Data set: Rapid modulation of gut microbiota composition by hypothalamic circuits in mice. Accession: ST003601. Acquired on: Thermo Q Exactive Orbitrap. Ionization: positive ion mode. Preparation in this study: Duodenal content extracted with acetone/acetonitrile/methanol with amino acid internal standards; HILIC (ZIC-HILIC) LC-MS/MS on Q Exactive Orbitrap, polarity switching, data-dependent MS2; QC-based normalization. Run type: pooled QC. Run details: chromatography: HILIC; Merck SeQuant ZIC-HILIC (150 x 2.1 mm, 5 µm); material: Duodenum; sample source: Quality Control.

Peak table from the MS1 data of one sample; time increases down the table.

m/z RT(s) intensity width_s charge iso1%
264.1260 324 3.4e4 23 - -
193.1335 324 2.9e4 39 - -
157.1336 324 2.8e4 32 - -
100.0505 324 2.7e4 19 - -
200.1645 327 8.5e5 23 1 14
180.1018 327 7.3e5 13 - -
470.3472 327 4.5e5 13 1 27
156.0589 327 1.7e5 16 - -
128.1433 327 5.4e4 36 - -
202.1801 327 3.6e4 36 - -
170.1175 330 4.4e5 16 1 9
356.2792 330 3.5e5 16 1 19
240.1956 330 3.2e5 13 - -
224.1280 330 1.5e5 13 - -
125.1073 330 5.3e4 16 - -
307.2822 330 2.5e4 55 - -
200.1282 330 2.3e4 23 - -
104.0706 333 5.7e5 26 - -
358.2947 333 3.8e5 16 1 20
154.1226 333 3.0e5 13 - -
366.2636 333 2.5e5 19 1 24
444.3320 333 1.8e5 16 1 30
159.1240 333 1.4e5 19 - -
204.1131 333 1.1e5 13 - -
81.0423 333 9.6e4 10 - -
111.0917 333 6.1e4 62 - -
384.2740 333 5.9e4 13 - -
226.1799 333 5.2e4 16 - -
188.1281 333 4.8e4 23 - -
184.1080 333 4.5e4 39 - -
216.1958 333 3.9e4 36 - -
299.2325 333 3.7e4 29 - -
114.0621 333 2.8e4 39 - -
210.1489 333 2.8e4 19 - -
135.0791 333 2.7e4 36 - -
342.2635 337 8.1e5 16 1 19
245.1857 337 5.2e5 13 - -
162.1025 337 3.8e5 13 - -
114.0914 337 3.0e5 19 - -
442.3163 337 1.2e5 13 - -
533.2831 337 1.0e5 26 - -
142.0863 337 7.8e4 16 - -
256.1904 337 5.7e4 13 - -
123.0916 337 5.4e4 33 - -
472.2767 337 4.0e4 16 - -
135.0916 337 4.0e4 13 - -
354.2631 337 4.0e4 13 - -
192.1018 337 2.8e4 23 - -
533.6526 337 2.5e4 23 - -
348.3104 337 2.5e4 16 - -
177.0771 337 2.5e4 32 - -
211.1441 337 2.2e4 32 - -
480.2773 340 1.0e6 36 1 26
498.2882 340 7.7e5 36 1 28
83.0578 340 5.7e5 26 - -
498.3244 340 5.2e5 19 1 30
536.3249 340 2.2e5 32 1 30
147.1148 340 1.1e5 10 - -
438.3209 340 1.0e5 46 - -
382.2585 340 9.9e4 26 - -
462.2665 340 9.8e4 45 1 41
133.3296 340 7.7e4 32 - -
357.2130 340 5.5e4 29 - -
538.2799 340 3.0e4 16 - -
126.0209 340 2.9e4 29 - -
94.0621 340 2.9e4 19 - -
209.1284 340 2.7e4 39 - -
196.1081 340 2.5e4 23 - -
158.1176 343 1.4e5 13 - -
139.1117 343 8.5e4 16 - -
515.3520 343 3.6e4 13 - -
258.2062 346 4.7e5 13 - -
277.1579 346 6.0e4 10 - -
842.6252 346 4.5e4 13 - -
192.0766 346 2.4e4 52 - -
181.0971 346 2.4e4 26 - -
492.1861 350 2.1e5 13 - -
593.3333 350 1.9e5 13 - -
190.0498 350 1.4e5 16 - -
410.1044 350 1.4e5 16 - -
228.1593 350 8.0e4 32 - -
130.1226 350 5.1e4 49 - -
279.1701 350 3.1e4 26 - -
190.0974 353 2.3e5 16 - -
114.1277 353 2.2e5 26 - -
264.1591 353 1.7e5 13 - -
414.2848 353 1.3e5 20 1 28
119.1382 353 1.2e5 10 - -
176.1281 353 1.0e5 13 - -
330.2635 353 6.4e4 23 - -
328.2482 353 6.0e4 20 - -
210.0552 353 5.4e4 33 - -
86.0235 353 4.7e4 359 - -
436.3057 353 3.4e4 33 - -
166.0724 353 2.4e4 33 - -
496.2723 356 5.0e5 13 1 27
548.3360 356 4.6e5 13 1 27
174.1488 356 3.1e5 23 - -
83.0807 356 2.5e5 23 - -
340.2479 356 9.7e4 23 - -
478.2625 356 8.8e4 13 - -
416.3006 356 6.6e4 16 - -
133.0762 356 3.2e4 36 - -
529.2942 360 6.3e5 16 1 32
81.0423 360 1.1e5 65 - -
661.3177 360 7.6e4 13 - -
355.3397 360 3.4e4 39 - -
88.1118 363 1.3e6 13 - -
506.2781 363 1.1e6 10 - -
316.2479 363 8.9e5 20 1 20
156.1383 363 4.8e5 16 - -
408.3105 363 2.4e5 20 1 34
654.3820 363 1.5e5 13 - -
231.1702 363 1.1e5 16 - -
512.2671 363 9.1e4 13 - -
192.0689 363 3.4e4 36 - -
123.0552 366 1.4e6 39 - -
90.0550 366 1.3e6 49 - -
72.0809 366 4.8e5 26 - -
79.0291 366 4.5e5 26 - -
88.0757 366 3.2e5 26 - -
412.3054 366 2.9e5 13 1 25
83.0802 366 2.5e5 13 - -
206.0481 366 2.4e5 42 - -
141.1135 366 1.5e5 16 - -
182.9851 366 1.1e5 23 - -
547.3046 366 8.6e4 13 - -
373.2077 366 8.6e4 13 - -
194.1175 366 7.4e4 29 - -
329.1816 366 7.3e4 16 - -
441.3398 366 5.6e4 33 - -
96.0443 366 5.5e4 16 - -
95.0635 366 5.2e4 16 - -
151.0965 366 4.9e4 26 - -
322.1760 366 4.8e4 13 - -
168.0655 366 3.7e4 26 - -
188.1645 366 3.1e4 42 - -
134.0712 366 2.6e4 23 - -
74.0965 369 1.0e6 55 - -
137.0458 369 9.0e5 49 - -
104.0706 369 5.7e5 49 - -
116.1070 369 4.1e5 23 - -
410.2898 369 3.1e5 13 - -
458.3475 369 3.0e5 13 - -
302.2323 369 2.9e5 13 - -
83.0398 369 2.7e5 23 - -
312.2167 369 1.8e5 13 - -
124.0870 369 1.7e5 13 - -
300.2164 369 1.5e5 13 - -
550.3509 369 1.1e5 20 - -
444.3685 369 9.3e4 16 - -
343.1973 369 8.0e4 13 - -
414.3212 369 6.5e4 23 - -
143.1179 369 5.5e4 26 - -
145.1084 369 4.9e4 20 - -
538.2795 369 4.7e4 20 - -
194.1288 369 4.6e4 13 - -
69.0449 369 3.8e4 19 - -
122.0270 369 3.6e4 42 - -
156.1020 369 3.3e4 59 - -
390.3000 369 2.8e4 39 - -
211.1077 369 2.8e4 65 - -
200.1030 369 2.7e4 42 - -
209.1382 369 2.4e4 26 - -
318.2999 369 2.2e4 26 - -
71.0856 373 2.1e5 13 - -
450.2848 373 1.6e5 13 - -
112.1120 373 8.0e4 16 - -
103.9552 373 8.0e4 33 - -
593.3329 373 5.6e4 23 - -
73.0761 373 3.9e4 29 - -
95.0355 373 2.3e4 52 - -
384.2740 376 1.0e6 16 1 22
72.0809 376 4.4e5 23 - -
761.3020 376 3.7e5 13 1 45
145.9855 376 1.3e5 29 - -
84.0663 376 1.1e5 29 - -
444.3317 376 1.0e5 13 - -
249.1079 376 8.5e4 13 - -
233.1282 376 4.8e4 13 - -
316.2230 376 4.4e4 26 - -
283.1751 376 3.5e4 39 - -
214.1437 376 3.4e4 33 - -
80.0326 376 2.3e4 52 - -
328.3206 379 1.3e6 19 1 21
84.0574 379 8.5e5 13 - -
67.0418 379 3.0e5 65 - -
74.0601 379 2.0e5 42 - -
213.1233 379 1.1e5 23 - -
83.0544 379 9.1e4 33 - -
246.1082 379 8.5e4 13 - -
310.3102 379 8.3e4 19 - -
267.1716 379 5.7e4 39 - -
97.0760 379 4.9e4 75 - -
201.1679 379 4.7e4 23 - -
167.0815 379 4.2e4 53 - -
178.1226 379 3.1e4 16 - -
228.1341 379 2.7e4 55 - -
185.0920 379 2.3e4 52 - -
358.2584 382 7.7e5 13 - -
158.1539 382 6.4e5 20 1 8
166.0723 382 6.2e5 13 - -
230.1749 382 4.3e5 13 - -
172.1332 382 1.6e5 13 - -
350.2072 382 1.2e5 16 - -
696.4154 382 8.0e4 19 - -
92.0022 382 6.0e4 13 - -
227.1389 382 4.1e4 36 - -
159.1240 382 2.9e4 29 - -
786.5983 382 2.9e4 13 - -
216.1957 382 2.6e4 16 - -
331.2837 382 2.6e4 39 - -
156.1380 386 1.0e6 16 - -
428.3005 386 1.0e6 10 - -
535.3304 386 9.1e5 23 - -
274.2011 386 5.4e5 13 - -
218.1135 386 5.2e5 13 - -
462.2667 386 2.4e5 29 - -
142.0863 386 2.3e5 23 - -
804.5903 386 1.7e5 10 - -
363.1330 386 1.7e5 13 - -
201.0869 386 1.7e5 13 - -
416.3368 386 1.2e5 20 - -
547.3415 386 9.8e4 13 - -
159.0764 386 8.1e4 13 - -
136.0757 386 2.8e4 85 - -
94.0621 386 2.7e4 33 - -
402.2847 389 8.5e5 10 - -
282.2788 389 5.7e5 10 1 16
200.1645 389 5.1e5 23 - -
224.0950 389 4.5e5 13 - -
298.2738 389 4.3e5 13 - -
774.5425 389 4.2e5 13 1 56
142.1227 389 3.8e5 16 1 8
780.5891 389 3.6e5 17 1 49
83.0810 389 3.3e5 26 - -
398.2898 389 3.0e5 16 - -
184.0638 389 2.1e5 13 - -
180.1018 389 1.4e5 17 - -
330.2384 389 1.3e5 13 - -
216.1020 389 9.3e4 13 - -
280.2633 389 8.4e4 30 - -
806.6040 389 8.3e4 20 - -
374.2070 389 7.5e4 10 - -
111.0918 389 3.5e4 26 - -
195.1128 389 3.1e4 43 - -
172.0967 389 2.7e4 16 - -
790.5374 392 4.7e5 10 1 48
286.2738 392 2.9e5 10 - -
412.2688 392 6.9e4 17 - -
216.1595 392 3.8e4 17 - -
157.1340 392 3.6e4 33 - -
160.0968 392 2.8e4 23 - -
150.1278 392 2.2e4 53 - -
164.0739 395 2.7e5 13 - -
400.2692 395 2.3e5 13 - -
782.5678 395 1.1e5 20 1 54
876.5579 395 6.5e4 23 - -
122.0963 399 9.6e5 10 - -
302.3050 399 3.1e5 20 - -
782.6043 399 1.8e5 13 1 39
316.2116 399 1.3e5 13 - -
217.1546 402 9.7e5 13 1 7
105.0699 402 7.1e5 10 - -
123.0997 402 5.4e5 10 - -
700.5272 402 4.5e5 13 - -
442.3527 402 3.1e5 16 1 29
298.1144 402 2.7e5 13 - -
728.5579 402 2.1e5 13 - -
300.1993 402 1.9e5 13 - -
796.5846 402 1.3e5 17 - -
702.5413 402 8.5e4 13 - -
87.0552 402 4.4e4 85 - -
183.1128 402 2.6e4 23 - -
263.2367 402 2.3e4 20 - -
358.2695 405 9.8e5 13 - -
72.0808 405 3.3e5 16 - -
730.5375 405 2.1e5 10 - -
144.1383 405 9.7e4 20 - -
62.0432 405 3.0e4 26 - -
416.3367 409 7.9e5 10 - -
444.3683 409 6.0e5 10 1 27
440.3368 409 5.0e5 16 1 27
102.0662 409 4.0e5 39 - -
533.2924 409 3.7e5 16 - -
533.2837 409 3.6e5 20 - -
67.0418 409 3.1e5 30 - -
74.0965 409 3.0e5 20 - -
730.5720 409 7.9e4 16 - -
226.3816 409 2.3e4 13 - -
212.1392 409 2.2e4 23 - -
462.2669 412 7.2e5 23 1 30
536.3254 412 6.1e5 23 1 23
772.5838 412 2.6e5 19 1 46
386.2894 412 2.5e5 10 1 21
384.2739 412 2.1e5 10 - -
83.0521 412 1.3e5 19 - -
519.2969 412 1.3e5 13 - -
852.5588 412 1.2e5 19 1 55
133.5804 412 6.3e4 20 - -
131.0816 412 4.5e4 52 - -
398.2537 412 4.4e4 29 - -
129.0730 412 4.0e4 13 - -
75.0553 412 3.3e4 23 - -
118.0840 412 3.2e4 42 - -
379.2843 412 3.1e4 36 - -
480.2774 415 1.4e6 23 1 28
533.3679 415 5.2e5 19 - -
83.0403 415 4.6e5 101 - -
388.3054 415 2.1e5 13 - -
133.3296 415 1.9e5 23 - -
533.3799 415 1.9e5 19 - -
533.3916 415 1.0e5 16 - -
84.0574 418 1.3e6 43 - -
531.3097 418 9.5e5 13 - -
72.0808 418 4.9e5 13 - -
533.3592 418 3.7e5 13 - -
316.2117 418 2.9e5 16 - -
84.0443 418 1.8e5 75 - -
550.3510 418 1.4e5 10 - -
593.3331 418 1.3e5 16 - -
220.0637 418 1.3e5 13 - -
369.3513 418 8.5e4 111 - -
360.2741 422 5.7e5 13 - -
206.0845 422 4.8e5 16 - -
443.3229 422 3.8e5 16 1 23
358.2584 422 3.4e5 13 - -
192.1594 422 2.8e5 13 - -
244.1541 422 2.3e5 13 - -
170.1175 422 2.1e5 20 - -
167.1542 422 1.7e5 20 - -
310.1468 422 1.6e5 16 - -
489.3070 422 1.0e5 33 - -
880.5895 422 1.0e5 29 1 70
216.1594 422 8.9e4 20 - -
158.1175 422 6.9e4 75 - -
195.1493 422 6.7e4 13 - -
256.2633 422 6.6e4 114 - -
181.1334 422 6.2e4 212 - -
222.1347 422 5.0e4 26 - -
169.1334 422 4.9e4 16 - -
174.1237 425 1.2e6 13 - -
203.1390 425 1.1e6 23 1 8
358.2220 425 8.7e5 13 1 23
346.2221 425 8.5e5 10 - -
455.3224 425 5.3e5 13 - -
100.1121 425 5.2e5 20 - -
170.0811 425 4.3e5 20 - -
547.3046 425 3.1e5 13 - -
167.1178 425 2.3e5 16 - -
200.1644 425 1.4e5 10 - -
400.2694 425 1.2e5 13 - -
213.1597 425 9.6e4 26 - -
96.0574 425 7.6e4 98 - -
156.0655 425 6.2e4 26 - -
220.1002 425 5.2e4 30 - -
82.0653 425 3.8e4 36 - -
99.0804 428 5.7e5 13 - -
233.1519 428 2.2e5 13 - -
117.1038 428 1.9e5 13 - -
785.5814 428 1.9e5 13 - -
61.0286 428 1.5e5 43 - -
85.0277 428 1.4e5 20 - -
302.2070 428 7.1e4 16 - -
185.1648 428 6.1e4 33 - -
107.0604 428 5.3e4 39 - -
180.0879 428 3.9e4 49 - -
84.0838 428 3.7e4 36 - -
376.2252 431 1.1e6 13 1 19
60.0447 431 1.0e6 59 - -
88.0757 431 9.6e5 65 - -
144.1019 431 8.1e5 13 - -
332.2435 431 7.4e5 13 1 19
549.3201 431 5.7e5 13 1 28
70.0653 431 5.2e5 20 - -
186.1488 431 4.4e5 10 - -
202.1438 431 3.9e5 13 - -
558.2336 431 3.1e5 10 - -
165.1022 431 3.0e5 26 - -
402.2847 431 2.6e5 16 - -
173.0921 431 1.3e5 29 - -
83.0695 431 1.3e5 13 - -
132.1382 431 1.1e5 13 - -
388.2536 431 1.1e5 59 - -
174.1125 431 9.2e4 26 - -
135.0916 431 8.9e4 39 - -
228.1957 431 8.6e4 46 - -
246.1830 431 6.8e4 13 - -
167.0564 431 6.5e4 95 - -
185.1285 431 5.8e4 16 - -
152.0585 431 5.6e4 23 - -
222.1486 431 5.0e4 20 - -
111.0917 431 4.8e4 16 - -
83.0464 431 4.7e4 121 - -
124.1121 431 4.5e4 36 - -
441.3069 435 7.8e5 16 1 24
836.5432 435 6.7e5 10 - -
429.3069 435 3.4e5 16 1 23
129.0658 435 2.8e5 121 - -
131.0896 435 1.2e5 72 - -
